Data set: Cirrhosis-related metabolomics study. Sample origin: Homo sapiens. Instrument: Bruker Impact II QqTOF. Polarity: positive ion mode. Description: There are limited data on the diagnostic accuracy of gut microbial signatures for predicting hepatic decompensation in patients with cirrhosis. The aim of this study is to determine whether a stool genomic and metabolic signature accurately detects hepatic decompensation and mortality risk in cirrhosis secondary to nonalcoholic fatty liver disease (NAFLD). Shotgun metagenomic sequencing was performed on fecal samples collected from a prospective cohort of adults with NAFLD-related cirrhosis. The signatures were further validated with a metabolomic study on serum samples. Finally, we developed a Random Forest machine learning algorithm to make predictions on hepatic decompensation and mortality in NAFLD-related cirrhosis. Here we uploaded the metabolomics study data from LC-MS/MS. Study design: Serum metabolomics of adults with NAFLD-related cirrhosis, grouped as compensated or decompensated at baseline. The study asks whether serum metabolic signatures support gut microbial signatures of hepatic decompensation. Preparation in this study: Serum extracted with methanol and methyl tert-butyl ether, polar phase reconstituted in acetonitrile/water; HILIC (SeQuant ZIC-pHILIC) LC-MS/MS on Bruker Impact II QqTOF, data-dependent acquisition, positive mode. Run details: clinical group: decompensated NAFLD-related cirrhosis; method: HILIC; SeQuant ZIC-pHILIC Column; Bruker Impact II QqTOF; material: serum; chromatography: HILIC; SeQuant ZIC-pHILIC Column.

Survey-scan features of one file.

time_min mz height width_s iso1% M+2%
32.98 240.054 6.8e2 27 - -
32.98 348.312 6.3e2 14 - -
33.00 89.060 6.9e2 12 - -
33.00 374.152 6.3e2 32 - -
33.00 331.285 1.6e3 63 - -
33.00 210.087 7.5e2 36 - -
33.04 664.458 6.6e2 18 - -
33.04 450.322 5.3e2 39 - -
33.04 123.056 8.3e2 45 - -
33.04 73.064 4.3e2 9 - -
33.06 331.283 1.1e3 22 - -
33.06 296.117 6.5e2 11 - -
33.08 329.210 6.4e2 26 - -
33.08 185.154 6.1e2 18 - -
33.08 301.119 7.0e2 55 - -
33.08 144.983 5.1e2 12 - -
33.08 171.139 3.8e2 10 - -
33.12 113.060 7.3e2 52 - -
33.12 211.169 5.5e2 15 - -
33.12 723.941 5.4e2 42 - -
33.15 255.231 6.8e2 20 - -
33.15 136.062 6.7e2 22 - -
33.15 227.177 5.4e2 14 - -
33.15 419.318 5.4e2 30 - -
33.15 199.171 5.1e2 8 - -
33.18 297.242 5.9e2 47 - -
33.18 345.208 5.5e2 15 - -
33.18 89.060 4.8e2 10 - -
33.19 153.067 8.9e2 127 - -
33.19 371.319 4.0e2 10 - -
33.23 166.098 6.7e2 58 - -
33.23 299.139 6.4e2 20 - -
33.24 163.134 6.9e2 8 - -
33.24 374.151 6.8e2 15 - -
33.24 113.072 5.8e2 8 - -
33.25 420.330 7.2e2 27 - -
33.25 143.082 4.6e2 10 - -
33.25 73.065 4.2e2 6 - -
33.28 89.071 4.7e2 17 - -
33.28 388.255 4.2e2 8 - -
33.29 211.169 4.8e2 5 - -
33.33 368.071 8.8e2 13 - -
33.33 312.203 5.2e2 10 - -
33.33 251.987 4.9e2 9 - -
33.33 241.218 4.8e2 16 - -
33.44 329.212 7.1e2 42 - -
33.44 311.295 5.2e2 21 - -
33.44 229.199 5.0e2 15 - -
33.47 299.138 7.3e2 17 - -
33.47 339.346 7.3e2 39 - -
33.47 168.071 6.7e2 23 - -
33.47 296.116 5.7e2 14 - -
33.47 255.231 4.8e2 14 - -
33.47 124.040 4.6e2 8 - -
33.47 101.060 4.2e2 21 - -
33.47 433.242 1.0e3 155 - -
33.47 391.286 6.3e2 22 - -
33.47 585.272 6.1e2 51 - -
33.47 269.211 4.9e2 4 - -
33.51 113.071 5.6e2 14 - -
33.51 171.102 5.6e2 23 - -
33.53 89.060 8.5e2 25 - -
33.53 319.129 7.0e2 8 - -
33.53 110.060 8.4e2 49 - -
33.53 561.306 4.0e2 11 - -
33.57 376.343 8.5e2 58 - -
33.57 200.165 5.1e2 29 - -
33.57 345.206 5.0e2 13 - -
33.57 723.936 4.1e2 7 - -
33.61 162.077 6.2e2 10 - -
33.64 251.989 6.5e2 36 - -
33.64 143.081 4.9e2 15 - -
33.65 297.278 8.2e2 7 - -
33.65 185.155 5.4e2 27 - -
33.65 199.169 4.7e2 7 - -
33.65 325.310 4.4e2 23 - -
33.68 251.185 6.4e2 28 - -
33.70 89.071 5.1e2 17 - -
33.70 297.245 5.9e2 18 - -
33.73 348.309 6.3e2 12 - -
33.77 123.082 6.2e2 9 - -
33.81 663.456 1.2e3 158 - -
33.81 171.103 7.1e2 73 - -
33.82 628.376 9.2e2 88 - -
33.82 332.141 4.9e2 23 - -
33.84 299.141 7.1e2 13 - -
33.84 696.928 5.5e2 14 - -
33.84 682.487 4.4e2 7 - -
33.86 345.206 6.5e2 19 - -
33.86 168.070 5.9e2 19 - -
33.86 348.314 5.5e2 19 - -
33.86 226.075 4.8e2 28 - -
33.86 493.153 4.7e2 8 - -
33.87 378.087 4.3e2 15 - -
33.89 283.262 9.3e2 29 - -
33.89 376.340 7.5e2 5 - -
33.89 163.076 5.5e2 13 - -
33.90 136.063 4.8e2 4 - -
33.91 269.248 9.7e2 32 - -
33.91 585.274 6.1e2 40 - -
33.91 172.135 5.2e2 22 - -
33.91 244.190 4.6e2 5 - -
33.96 117.092 3.8e2 9 - -
33.97 123.082 4.8e2 33 - -
33.98 347.196 7.7e2 67 - -
33.99 199.170 6.7e2 18 - -
33.99 348.315 3.8e2 10 - -
34.09 296.118 5.7e2 16 - -
34.09 181.124 4.3e2 9 - -
34.10 89.060 6.6e2 12 - -
34.10 132.122 5.7e2 8 - -
34.13 663.455 1.3e3 59 - -
34.13 89.071 4.7e2 9 - -
34.15 297.280 8.2e2 38 - -
34.15 159.066 4.9e2 10 - -
34.15 419.316 4.6e2 18 - -
34.16 147.114 7.9e2 52 - -
34.23 126.067 6.2e2 11 - -
34.23 229.200 4.9e2 14 - -
34.23 332.286 4.2e2 8 - -
34.25 696.931 5.0e2 27 - -
34.26 141.092 5.1e2 5 - -
34.26 345.209 4.8e2 11 - -
34.28 269.248 7.4e2 37 - -
34.28 185.118 5.0e2 8 - -
34.28 217.162 3.8e2 8 - -
34.29 115.113 7.7e2 40 - -
34.29 297.243 5.5e2 31 - -
34.35 168.073 8.5e2 18 - -
34.35 251.186 5.8e2 45 - -
34.35 117.092 5.0e2 16 - -
34.36 115.087 8.7e2 31 - -
34.36 244.190 7.6e2 11 - -
34.36 376.342 7.1e2 16 - -
34.39 89.071 5.8e2 16 - -
34.39 100.076 4.6e2 10 - -
34.43 301.119 6.3e2 21 - -
34.43 371.315 3.4e2 11 - -
34.43 391.285 7.0e2 58 - -
34.48 163.134 6.7e2 13 - -
34.48 144.982 5.7e2 11 - -
34.48 162.077 5.5e2 28 - -
34.49 348.310 6.0e2 15 - -
34.49 251.988 5.6e2 17 - -
34.49 241.217 4.4e2 9 - -
34.49 330.216 3.9e2 6 - -
34.51 325.311 5.4e2 9 - -
34.53 213.186 6.9e2 11 - -
34.53 89.060 7.7e2 31 - -
34.53 239.150 7.1e2 9 - -
34.53 155.107 5.7e2 6 - -
34.53 309.226 5.6e2 8 - -
34.53 226.075 4.7e2 23 - -
34.53 450.323 4.3e2 11 - -
34.53 585.271 3.8e2 10 - -
34.57 419.317 4.9e2 11 - -
34.57 297.280 7.8e2 34 - -
34.61 227.174 5.8e2 14 - -
34.62 128.083 8.1e2 47 - -
34.66 199.134 5.0e2 14 - -
34.67 213.149 4.5e2 17 - -
34.68 193.143 5.1e2 8 - -
34.71 420.332 8.9e2 88 - -
34.71 172.135 5.2e2 18 - -
34.72 628.380 7.3e2 39 - -
34.72 313.272 4.9e2 9 - -
34.72 185.118 4.4e2 9 - -
34.72 426.212 4.3e2 17 - -
34.76 376.342 6.9e2 14 - -
34.76 102.128 6.7e2 91 - -
34.77 297.242 6.3e2 8 - -
34.81 664.459 8.7e2 102 - -
34.81 133.105 6.7e2 45 - -
34.81 73.064 6.5e2 14 - -
34.81 132.066 5.7e2 6 - -
34.81 301.119 4.5e2 23 - -
34.81 244.191 6.8e2 23 - -
34.85 168.070 7.1e2 11 - -
34.85 128.083 7.1e2 11 - -
34.93 528.269 4.6e2 11 - -
